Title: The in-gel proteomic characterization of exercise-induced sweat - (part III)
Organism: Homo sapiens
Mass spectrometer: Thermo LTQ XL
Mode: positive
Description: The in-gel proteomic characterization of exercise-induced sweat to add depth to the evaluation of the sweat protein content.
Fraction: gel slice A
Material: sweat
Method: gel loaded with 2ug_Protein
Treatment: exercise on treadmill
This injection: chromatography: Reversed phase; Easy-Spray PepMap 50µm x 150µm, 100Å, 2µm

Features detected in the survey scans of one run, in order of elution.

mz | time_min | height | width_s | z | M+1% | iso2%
682.878 | 9.09 | 2.4e4 | 242 | - | - | -
560.922 | 9.09 | 1.7e4 | 219 | - | - | -
368.985 | 9.09 | 9.0e3 | 294 | - | - | -
721.887 | 9.09 | 8.3e3 | 264 | - | - | -
362.898 | 9.09 | 6.9e3 | 219 | - | - | -
690.909 | 9.09 | 4.7e3 | 219 | - | - | -
577.964 | 9.09 | 4.4e3 | 75 | - | - | -
974.812 | 9.09 | 4.3e3 | 105 | - | - | -
528.875 | 9.09 | 4.0e3 | 113 | - | - | -
439.865 | 9.09 | 3.7e3 | 45 | - | - | -
848.837 | 9.09 | 3.5e3 | 75 | - | - | -
932.811 | 9.09 | 3.4e3 | 75 | - | - | -
463.975 | 9.09 | 2.9e3 | 113 | - | - | -
475.002 | 9.09 | 2.8e3 | 68 | - | - | -
593.846 | 9.09 | 2.8e3 | 105 | - | - | -
688.835 | 9.09 | 2.6e3 | 38 | - | - | -
533.853 | 9.21 | 5.6e3 | 219 | - | - | -
807.936 | 9.21 | 4.8e3 | 151 | - | - | -
501.990 | 9.21 | 4.7e3 | 211 | - | - | -
620.939 | 9.21 | 4.5e3 | 158 | - | - | -
964.805 | 9.21 | 4.1e3 | 136 | - | - | -
490.055 | 9.21 | 2.7e3 | 113 | - | - | -
573.839 | 9.34 | 1.9e4 | 249 | - | - | -
578.959 | 9.34 | 5.0e3 | 174 | - | - | -
870.845 | 9.34 | 4.1e3 | 68 | - | - | -
379.900 | 9.34 | 3.3e3 | 45 | - | - | -
551.860 | 9.34 | 3.1e3 | 68 | - | - | -
954.796 | 9.34 | 2.9e3 | 90 | - | - | -
422.906 | 9.34 | 2.5e3 | 45 | - | - | -
406.936 | 9.46 | 2.1e4 | 257 | - | - | -
840.834 | 9.46 | 8.9e3 | 264 | - | - | -
496.880 | 9.46 | 8.9e3 | 211 | - | - | -
753.915 | 9.46 | 7.2e3 | 189 | - | - | -
474.898 | 9.46 | 4.3e3 | 136 | - | - | -
535.849 | 9.46 | 3.6e3 | 68 | - | - | -
461.849 | 9.46 | 2.6e3 | 106 | - | - | -
591.851 | 9.59 | 1.1e4 | 234 | - | - | -
704.861 | 9.59 | 8.9e3 | 234 | - | - | -
562.974 | 9.59 | 8.0e3 | 158 | - | - | -
988.782 | 9.59 | 7.4e3 | 113 | - | - | -
465.951 | 9.59 | 5.8e3 | 143 | - | - | -
446.947 | 9.59 | 5.3e3 | 242 | - | - | -
454.901 | 9.59 | 4.0e3 | 143 | - | - | -
753.826 | 9.59 | 4.0e3 | 196 | - | - | -
1014.803 | 9.59 | 3.9e3 | 83 | - | - | -
867.816 | 9.59 | 3.9e3 | 83 | - | - | -
457.871 | 9.59 | 3.9e3 | 159 | - | - | -
660.932 | 9.59 | 3.8e3 | 128 | - | - | -
982.894 | 9.59 | 3.6e3 | 60 | - | - | -
921.921 | 9.59 | 3.5e3 | 121 | - | - | -
855.865 | 9.59 | 3.4e3 | 83 | - | - | -
750.814 | 9.59 | 3.1e3 | 38 | - | - | -
802.978 | 9.59 | 3.1e3 | 121 | - | - | -
587.879 | 9.71 | 6.6e3 | 234 | - | - | -
487.975 | 9.71 | 3.9e3 | 121 | - | - | -
468.987 | 9.71 | 3.8e3 | 105 | - | - | -
638.861 | 9.71 | 3.6e3 | 136 | - | - | -
826.855 | 9.71 | 3.6e3 | 128 | - | - | -
532.868 | 9.71 | 3.4e3 | 46 | - | - | -
472.901 | 9.84 | 1.2e4 | 279 | - | - | -
735.905 | 9.84 | 9.8e3 | 256 | - | - | -
569.870 | 9.84 | 8.6e3 | 242 | - | - | -
856.854 | 9.84 | 8.2e3 | 166 | - | - | -
429.951 | 9.84 | 7.2e3 | 211 | - | - | -
721.808 | 9.84 | 5.6e3 | 211 | - | - | -
744.874 | 9.84 | 5.0e3 | 106 | - | - | -
739.896 | 9.84 | 4.5e3 | 60 | - | - | -
858.847 | 9.97 | 1.2e4 | 234 | 1 | 30 | -
504.899 | 9.97 | 1.1e4 | 286 | - | - | -
863.800 | 9.97 | 8.1e3 | 219 | - | - | -
847.855 | 9.97 | 5.2e3 | 136 | - | - | -
935.806 | 9.97 | 3.7e3 | 90 | - | - | -
384.905 | 9.97 | 3.6e3 | 181 | - | - | -
464.967 | 10.09 | 1.0e4 | 249 | - | - | -
751.920 | 10.09 | 6.7e3 | 211 | - | - | -
829.844 | 10.09 | 6.1e3 | 174 | - | - | -
390.978 | 10.09 | 5.8e3 | 166 | - | - | -
870.835 | 10.09 | 5.5e3 | 38 | - | - | -
718.880 | 10.09 | 5.2e3 | 189 | - | - | -
594.925 | 10.09 | 3.9e3 | 143 | - | - | -
708.839 | 10.09 | 2.6e3 | 68 | - | - | -
568.884 | 10.22 | 3.7e4 | 234 | - | - | -
952.837 | 10.22 | 1.5e4 | 226 | - | - | -
427.940 | 10.22 | 8.3e3 | 249 | - | - | -
582.855 | 10.22 | 7.5e3 | 219 | - | - | -
1005.863 | 10.22 | 6.4e3 | 113 | - | - | -
473.886 | 10.22 | 4.3e3 | 158 | - | - | -
636.866 | 10.22 | 3.6e3 | 68 | - | - | -
484.964 | 10.34 | 8.2e3 | 204 | - | - | -
351.958 | 10.34 | 7.9e3 | 226 | - | - | -
812.861 | 10.34 | 7.7e3 | 241 | - | - | -
804.902 | 10.34 | 6.9e3 | 249 | - | - | -
673.883 | 10.34 | 5.9e3 | 211 | - | - | -
609.911 | 10.34 | 4.8e3 | 174 | - | - | -
711.964 | 10.34 | 4.7e3 | 45 | - | - | -
603.922 | 10.34 | 4.4e3 | 76 | - | - | -
464.939 | 10.47 | 2.0e4 | 256 | - | - | -
709.814 | 10.47 | 1.8e4 | 395 | - | - | -
602.891 | 10.47 | 1.7e4 | 234 | - | - | -
839.821 | 10.47 | 1.4e4 | 249 | - | - | -
620.901 | 10.47 | 8.8e3 | 136 | - | - | -
975.795 | 10.47 | 5.9e3 | 166 | - | - | -
776.864 | 10.47 | 4.5e3 | 60 | - | - | -
750.896 | 10.47 | 4.4e3 | 83 | - | - | -
497.913 | 10.47 | 4.2e3 | 98 | - | - | -
463.907 | 10.47 | 3.8e3 | 189 | - | - | -
1010.818 | 10.47 | 3.2e3 | 106 | - | - | -
350.947 | 10.60 | 2.5e4 | 249 | - | - | -
831.893 | 10.60 | 6.7e3 | 174 | - | - | -
455.876 | 10.60 | 6.1e3 | 173 | - | - | -
523.921 | 10.60 | 5.8e3 | 143 | - | - | -
600.865 | 10.60 | 5.6e3 | 136 | - | - | -
425.958 | 10.60 | 5.0e3 | 90 | - | - | -
864.852 | 10.60 | 3.4e3 | 68 | - | - | -
699.905 | 10.72 | 2.5e4 | 294 | 1 | 13 | -
835.876 | 10.72 | 1.5e4 | 226 | - | - | -
943.881 | 10.72 | 1.2e4 | 166 | - | - | -
655.929 | 10.72 | 7.7e3 | 181 | - | - | -
541.916 | 10.72 | 6.5e3 | 166 | - | - | -
891.867 | 10.72 | 5.8e3 | 128 | - | - | -
437.871 | 10.72 | 4.0e3 | 128 | - | - | -
698.872 | 10.85 | 2.9e4 | 264 | - | - | -
734.894 | 10.85 | 1.2e4 | 211 | - | - | -
558.959 | 10.85 | 1.1e4 | 337 | - | - | -
360.901 | 10.85 | 1.0e4 | 257 | - | - | -
370.953 | 10.85 | 9.9e3 | 249 | - | - | -
542.910 | 10.85 | 8.4e3 | 219 | - | - | -
550.879 | 10.85 | 7.0e3 | 204 | - | - | -
577.950 | 10.85 | 6.3e3 | 256 | - | - | -
605.918 | 10.85 | 6.2e3 | 256 | - | - | -
868.910 | 10.85 | 4.2e3 | 106 | - | - | -
444.933 | 10.97 | 3.1e4 | 241 | - | - | -
522.910 | 10.97 | 1.4e4 | 234 | - | - | -
426.922 | 10.97 | 1.3e4 | 234 | - | - | -
678.870 | 10.97 | 9.9e3 | 143 | - | - | -
1003.862 | 10.97 | 7.6e3 | 121 | - | - | -
615.875 | 10.97 | 7.1e3 | 219 | - | - | -
374.924 | 10.97 | 6.5e3 | 241 | - | - | -
653.872 | 10.97 | 4.6e3 | 189 | - | - | -
576.964 | 11.10 | 4.5e4 | 264 | - | - | -
617.908 | 11.10 | 2.6e4 | 271 | - | - | -
558.926 | 11.10 | 2.4e4 | 256 | - | - | -
463.955 | 11.10 | 1.7e4 | 264 | - | - | -
694.951 | 11.10 | 1.1e4 | 256 | - | - | -
740.862 | 11.10 | 9.5e3 | 249 | - | - | -
861.805 | 11.10 | 9.1e3 | 297 | 1 | 48 | -
726.839 | 11.10 | 8.0e3 | 136 | - | - | -
496.928 | 11.10 | 8.0e3 | 249 | - | - | -
714.887 | 11.10 | 7.9e3 | 151 | - | - | -
580.959 | 11.10 | 7.8e3 | 174 | - | - | -
660.851 | 11.10 | 7.0e3 | 106 | - | - | -
821.813 | 11.10 | 6.8e3 | 136 | - | - | -
960.866 | 11.10 | 6.4e3 | 76 | - | - | -
642.884 | 11.10 | 5.8e3 | 189 | - | - | -
1070.799 | 11.10 | 5.7e3 | 98 | - | - | -
407.933 | 11.10 | 5.6e3 | 204 | - | - | -
771.836 | 11.10 | 5.3e3 | 91 | - | - | -
506.907 | 11.10 | 5.0e3 | 128 | - | - | -
1002.877 | 11.10 | 4.8e3 | 121 | - | - | -
527.884 | 11.10 | 4.7e3 | 174 | - | - | -
672.959 | 11.10 | 4.7e3 | 68 | - | - | -
754.921 | 11.10 | 4.3e3 | 151 | - | - | -
995.775 | 11.10 | 4.2e3 | 53 | - | - | -
462.971 | 11.23 | 4.4e4 | 264 | - | - | -
671.937 | 11.23 | 3.6e4 | 234 | - | - | -
352.942 | 11.23 | 3.0e4 | 256 | - | - | -
696.877 | 11.23 | 2.5e4 | 211 | - | - | -
716.883 | 11.23 | 2.3e4 | 219 | - | - | -
443.949 | 11.23 | 2.1e4 | 264 | - | - | -
733.910 | 11.23 | 2.0e4 | 211 | - | - | -
915.962 | 11.23 | 1.9e4 | 151 | - | - | -
941.886 | 11.23 | 1.7e4 | 98 | - | - | -
957.787 | 11.23 | 1.6e4 | 279 | - | - | -
690.957 | 11.23 | 1.5e4 | 271 | - | - | -
838.840 | 11.23 | 1.3e4 | 271 | - | - | -
857.833 | 11.23 | 1.3e4 | 249 | - | - | -
922.885 | 11.23 | 1.0e4 | 106 | - | - | -
1097.845 | 11.23 | 9.7e3 | 98 | - | - | -
555.835 | 11.23 | 8.2e3 | 226 | - | - | -
469.944 | 11.23 | 6.7e3 | 196 | - | - | -
364.936 | 11.23 | 6.2e3 | 249 | - | - | -
425.944 | 11.23 | 6.0e3 | 151 | - | - | -
986.831 | 11.23 | 5.8e3 | 68 | - | - | -
801.970 | 11.35 | 4.5e4 | 173 | 1 | 12 | -
792.859 | 11.35 | 2.4e4 | 219 | - | - | -
847.902 | 11.35 | 2.3e4 | 151 | 1 | 68 | -
906.851 | 11.35 | 2.0e4 | 151 | - | - | -
485.937 | 11.35 | 1.8e4 | 286 | - | - | -
833.861 | 11.35 | 1.7e4 | 113 | - | - | -
872.845 | 11.35 | 1.7e4 | 151 | - | - | -
538.953 | 11.35 | 1.7e4 | 256 | - | - | -
940.903 | 11.35 | 1.5e4 | 113 | - | - | -
580.909 | 11.35 | 1.3e4 | 143 | - | - | -
1114.877 | 11.35 | 1.3e4 | 105 | - | - | -
430.899 | 11.35 | 1.2e4 | 68 | - | - | -
385.913 | 11.35 | 1.2e4 | 264 | - | - | -
1091.929 | 11.35 | 1.1e4 | 121 | - | - | -
1102.801 | 11.35 | 1.1e4 | 98 | - | - | -
1240.775 | 11.35 | 1.1e4 | 68 | - | - | -
713.902 | 11.35 | 1.1e4 | 113 | - | - | -
1089.934 | 11.35 | 1.0e4 | 83 | - | - | -
604.885 | 11.35 | 1.0e4 | 196 | - | - | -
466.915 | 11.35 | 9.9e3 | 181 | - | - | -
958.917 | 11.35 | 8.1e3 | 128 | - | - | -
1374.755 | 11.35 | 6.6e3 | 98 | - | - | -
802.949 | 11.35 | 5.9e3 | 121 | - | - | -
948.834 | 11.35 | 5.2e3 | 91 | - | - | -
1027.840 | 11.35 | 4.1e3 | 75 | - | - | -
676.890 | 11.48 | 4.7e4 | 241 | 1 | 26 | -
521.926 | 11.48 | 3.5e4 | 279 | - | - | -
1059.853 | 11.48 | 3.1e4 | 91 | 1 | 25 | 80
927.842 | 11.48 | 2.3e4 | 120 | - | - | -
1210.858 | 11.48 | 2.1e4 | 90 | - | - | -
682.843 | 11.48 | 2.0e4 | 105 | - | - | -
715.897 | 11.48 | 2.0e4 | 226 | - | - | -
850.861 | 11.48 | 1.6e4 | 90 | - | - | -
1094.890 | 11.48 | 1.6e4 | 105 | - | - | -
1076.881 | 11.48 | 1.6e4 | 90 | - | - | -
966.833 | 11.48 | 1.5e4 | 105 | 1 | 73 | -
478.865 | 11.48 | 1.4e4 | 323 | - | - | -
582.906 | 11.48 | 1.4e4 | 301 | - | - | -
738.866 | 11.48 | 1.3e4 | 173 | - | - | -
983.856 | 11.48 | 1.3e4 | 75 | - | - | -
543.908 | 11.48 | 1.2e4 | 163 | - | - | -
1230.864 | 11.48 | 1.2e4 | 113 | - | - | -
503.915 | 11.48 | 1.2e4 | 128 | - | - | -
924.850 | 11.48 | 1.1e4 | 60 | - | - | -
796.831 | 11.48 | 1.1e4 | 68 | - | - | -
725.851 | 11.48 | 1.1e4 | 173 | - | - | -
596.872 | 11.48 | 1.1e4 | 150 | - | - | -
1462.824 | 11.48 | 1.1e4 | 60 | - | - | -
963.868 | 11.48 | 1.0e4 | 83 | - | - | -
694.904 | 11.48 | 8.8e3 | 113 | - | - | -
600.895 | 11.48 | 8.3e3 | 189 | - | - | -
1348.828 | 11.48 | 8.2e3 | 60 | - | - | -
732.900 | 11.48 | 7.4e3 | 144 | - | - | -
808.901 | 11.48 | 7.0e3 | 121 | - | - | -
448.904 | 11.48 | 5.9e3 | 166 | - | - | -
444.965 | 11.48 | 5.8e3 | 121 | - | - | -
979.763 | 11.48 | 5.7e3 | 143 | - | - | -
824.860 | 11.48 | 5.7e3 | 98 | - | - | -
482.977 | 11.48 | 4.9e3 | 234 | - | - | -
920.918 | 11.60 | 4.5e4 | 158 | - | - | -
1041.843 | 11.60 | 3.1e4 | 128 | - | - | -
584.879 | 11.60 | 2.9e4 | 120 | - | - | -
652.945 | 11.60 | 2.5e4 | 128 | - | - | -
1104.802 | 11.60 | 2.3e4 | 83 | - | - | -
945.856 | 11.60 | 2.3e4 | 105 | - | - | -
990.808 | 11.60 | 2.2e4 | 97 | - | - | -
544.886 | 11.60 | 2.1e4 | 271 | - | - | -
687.977 | 11.60 | 1.8e4 | 226 | - | - | -
1062.815 | 11.60 | 1.7e4 | 121 | - | - | -
851.872 | 11.60 | 1.5e4 | 113 | - | - | -
869.885 | 11.60 | 1.2e4 | 90 | - | - | -
1079.864 | 11.60 | 1.1e4 | 83 | 1 | 74 | -
1235.819 | 11.60 | 1.0e4 | 97 | - | - | -
1594.805 | 11.60 | 1.0e4 | 53 | - | - | -
1008.819 | 11.60 | 1.0e4 | 113 | - | - | -
458.922 | 11.60 | 9.6e3 | 176 | - | - | -
1036.888 | 11.60 | 9.2e3 | 121 | - | - | -
813.856 | 11.60 | 9.1e3 | 90 | - | - | -
1353.806 | 11.60 | 8.6e3 | 121 | - | - | -
1090.917 | 11.60 | 8.5e3 | 105 | - | - | -
1077.857 | 11.60 | 8.3e3 | 75 | - | - | -
864.928 | 11.60 | 8.1e3 | 128 | - | - | -
716.932 | 11.60 | 7.3e3 | 113 | - | - | -
1596.802 | 11.60 | 6.4e3 | 38 | - | - | -
752.930 | 11.60 | 6.0e3 | 98 | - | - | -
691.809 | 11.60 | 5.2e3 | 60 | - | - | -
688.962 | 11.60 | 5.1e3 | 91 | - | - | -
693.917 | 11.73 | 3.9e4 | 181 | - | - | -
832.849 | 11.73 | 3.6e4 | 98 | - | - | -
1193.832 | 11.73 | 2.4e4 | 128 | - | - | -
852.857 | 11.73 | 2.2e4 | 173 | 1 | 48 | -
432.894 | 11.73 | 1.9e4 | 188 | - | - | -
1116.871 | 11.73 | 1.9e4 | 98 | - | - | -
1198.789 | 11.73 | 1.8e4 | 90 | - | - | -
985.853 | 11.73 | 1.7e4 | 143 | - | - | -
791.876 | 11.73 | 1.6e4 | 105 | - | - | -
561.913 | 11.73 | 1.6e4 | 120 | - | - | -
1096.887 | 11.73 | 1.6e4 | 128 | - | - | -
831.864 | 11.73 | 1.5e4 | 75 | - | - | -
1217.811 | 11.73 | 1.5e4 | 90 | - | - | -
700.870 | 11.73 | 1.4e4 | 154 | - | - | -
756.876 | 11.73 | 1.4e4 | 218 | - | - | -
910.826 | 11.73 | 1.3e4 | 98 | - | - | -
1121.829 | 11.73 | 1.3e4 | 83 | - | - | -
1200.783 | 11.73 | 1.2e4 | 90 | - | - | -
730.808 | 11.73 | 1.0e4 | 90 | - | - | -
844.864 | 11.73 | 9.7e3 | 68 | - | - | -
1116.794 | 11.73 | 9.3e3 | 90 | - | - | -
1369.800 | 11.73 | 9.2e3 | 83 | - | - | -
1599.761 | 11.73 | 7.8e3 | 75 | - | - | -
1367.813 | 11.73 | 7.6e3 | 60 | - | - | -
736.868 | 11.73 | 7.4e3 | 113 | - | - | -
1192.870 | 11.73 | 6.8e3 | 75 | - | - | -
981.834 | 11.73 | 6.6e3 | 60 | - | - | -
1341.880 | 11.73 | 6.1e3 | 53 | - | - | -
579.924 | 11.85 | 4.7e4 | 196 | - | - | -
794.854 | 11.85 | 3.3e4 | 180 | 1 | 27 | -
1099.844 | 11.85 | 3.2e4 | 105 | - | - | -
818.817 | 11.85 | 2.6e4 | 75 | - | - | -
1334.764 | 11.85 | 2.3e4 | 90 | - | - | -
714.836 | 11.85 | 2.2e4 | 75 | - | - | -
874.841 | 11.85 | 2.1e4 | 113 | - | - | -
696.826 | 11.85 | 2.0e4 | 75 | - | - | -
850.808 | 11.85 | 1.8e4 | 75 | - | - | -
1106.795 | 11.85 | 1.8e4 | 82 | - | - | -
843.880 | 11.85 | 1.7e4 | 125 | - | - | -
807.906 | 11.85 | 1.7e4 | 188 | - | - | -
1119.831 | 11.85 | 1.7e4 | 67 | - | - | -
1101.841 | 11.85 | 1.7e4 | 113 | - | - | -
827.845 | 11.85 | 1.5e4 | 120 | - | - | -
856.826 | 11.85 | 1.5e4 | 112 | - | - | -
1336.760 | 11.85 | 1.4e4 | 67 | - | - | -
814.841 | 11.85 | 1.4e4 | 53 | - | - | -
1215.816 | 11.85 | 1.4e4 | 105 | - | - | -
1218.747 | 11.85 | 1.4e4 | 125 | - | - | -
490.892 | 11.85 | 1.3e4 | 282 | - | - | -
362.940 | 11.85 | 1.3e4 | 216 | - | - | -
1046.798 | 11.85 | 1.3e4 | 52 | - | - | -
982.815 | 11.85 | 1.2e4 | 75 | - | - | -
1467.778 | 11.85 | 1.2e4 | 83 | - | - | -
1349.812 | 11.85 | 1.1e4 | 53 | 1 | 46 | -
912.822 | 11.85 | 1.1e4 | 75 | - | - | -
965.871 | 11.85 | 1.1e4 | 75 | - | - | -
1085.812 | 11.85 | 1.0e4 | 60 | - | - | -
980.816 | 11.85 | 1.0e4 | 113 | - | - | -
846.917 | 11.85 | 9.7e3 | 173 | - | - | -
1360.874 | 11.85 | 8.9e3 | 53 | - | - | -
1212.856 | 11.85 | 8.8e3 | 105 | - | - | -
1072.907 | 11.85 | 8.7e3 | 53 | 1 | 77 | -
606.867 | 11.85 | 8.2e3 | 83 | - | - | -
815.857 | 11.85 | 8.1e3 | 67 | - | - | -
1124.790 | 11.85 | 7.9e3 | 60 | - | - | -
1465.780 | 11.85 | 7.6e3 | 90 | - | - | -
1115.740 | 11.85 | 6.6e3 | 90 | - | - | -
400.996 | 11.85 | 6.6e3 | 135 | - | - | -
917.959 | 11.85 | 6.5e3 | 113 | - | - | -
829.836 | 11.85 | 6.3e3 | 97 | - | - | -
930.828 | 11.98 | 4.6e4 | 97 | - | - | -
950.812 | 11.98 | 4.0e4 | 75 | 1 | 21 | 46
1086.790 | 11.98 | 3.8e4 | 82 | - | - | -
1081.834 | 11.98 | 2.7e4 | 75 | - | - | -
1064.808 | 11.98 | 2.6e4 | 90 | - | - | -
810.819 | 11.98 | 2.6e4 | 82 | - | - | -
1088.781 | 11.98 | 2.6e4 | 90 | - | - | -
732.847 | 11.98 | 2.2e4 | 105 | - | - | -
942.900 | 11.98 | 2.2e4 | 143 | - | - | -
964.805 | 11.98 | 2.1e4 | 89 | - | - | -
1083.823 | 11.98 | 2.0e4 | 97 | - | - | -
820.812 | 11.98 | 1.9e4 | 125 | - | - | -
1058.890 | 11.98 | 1.8e4 | 127 | - | - | -
697.889 | 11.98 | 1.8e4 | 135 | - | - | -
1078.869 | 11.98 | 1.7e4 | 98 | - | - | -
440.911 | 11.98 | 1.7e4 | 344 | - | - | -
997.847 | 11.98 | 1.6e4 | 30 | - | - | -
842.868 | 11.98 | 1.5e4 | 105 | - | - | -
695.913 | 11.98 | 1.4e4 | 286 | - | - | -
848.842 | 11.98 | 1.4e4 | 88 | - | - | -
1066.803 | 11.98 | 1.3e4 | 148 | - | - | -
405.952 | 11.98 | 1.1e4 | 214 | - | - | -
1202.779 | 11.98 | 1.1e4 | 112 | - | - | -
728.876 | 11.98 | 1.1e4 | 151 | - | - | -
1126.782 | 11.98 | 1.1e4 | 75 | - | - | -
854.836 | 11.98 | 1.1e4 | 75 | - | - | -
844.801 | 11.98 | 1.1e4 | 156 | - | - | -
1234.763 | 11.98 | 1.0e4 | 60 | - | - | -
367.945 | 11.98 | 9.9e3 | 112 | - | - | -
849.878 | 11.98 | 9.7e3 | 113 | - | - | -
1219.795 | 11.98 | 9.4e3 | 83 | - | - | -
914.799 | 11.98 | 9.0e3 | 133 | - | - | -
656.840 | 11.98 | 8.7e3 | 91 | - | - | -
1095.871 | 11.98 | 8.7e3 | 90 | - | - | -
597.922 | 11.98 | 8.4e3 | 68 | - | - | -
1140.769 | 11.98 | 8.3e3 | 52 | - | - | -
634.826 | 11.98 | 7.2e3 | 52 | - | - | -
907.868 | 11.98 | 6.9e3 | 98 | - | - | -
1221.787 | 11.98 | 6.8e3 | 67 | - | - | -
859.847 | 11.98 | 6.6e3 | 82 | - | - | -
1144.796 | 11.98 | 6.2e3 | 136 | - | - | -
970.822 | 12.10 | 3.2e4 | 133 | - | - | -
678.821 | 12.10 | 2.2e4 | 104 | - | - | -
588.854 | 12.10 | 1.7e4 | 131 | - | - | -
618.854 | 12.10 | 1.7e4 | 74 | - | - | -
558.875 | 12.10 | 1.6e4 | 104 | - | - | -
1063.846 | 12.10 | 1.5e4 | 110 | - | - | -
614.882 | 12.10 | 1.5e4 | 113 | - | - | -
932.809 | 12.10 | 1.5e4 | 60 | - | - | -
922.919 | 12.10 | 1.4e4 | 140 | - | - | -
470.894 | 12.10 | 1.2e4 | 82 | - | - | -
444.888 | 12.10 | 1.0e4 | 161 | - | - | -
984.801 | 12.10 | 9.0e3 | 60 | - | - | -
1472.736 | 12.10 | 8.9e3 | 52 | - | - | -
1358.764 | 12.10 | 8.2e3 | 53 | - | - | -
946.794 | 12.23 | 4.5e4 | 110 | 1 | 22 | -
828.830 | 12.23 | 4.2e4 | 112 | - | - | -
954.791 | 12.23 | 2.7e4 | 82 | - | - | -
674.847 | 12.23 | 2.4e4 | 165 | - | - | -
563.915 | 12.23 | 2.1e4 | 131 | - | - | -
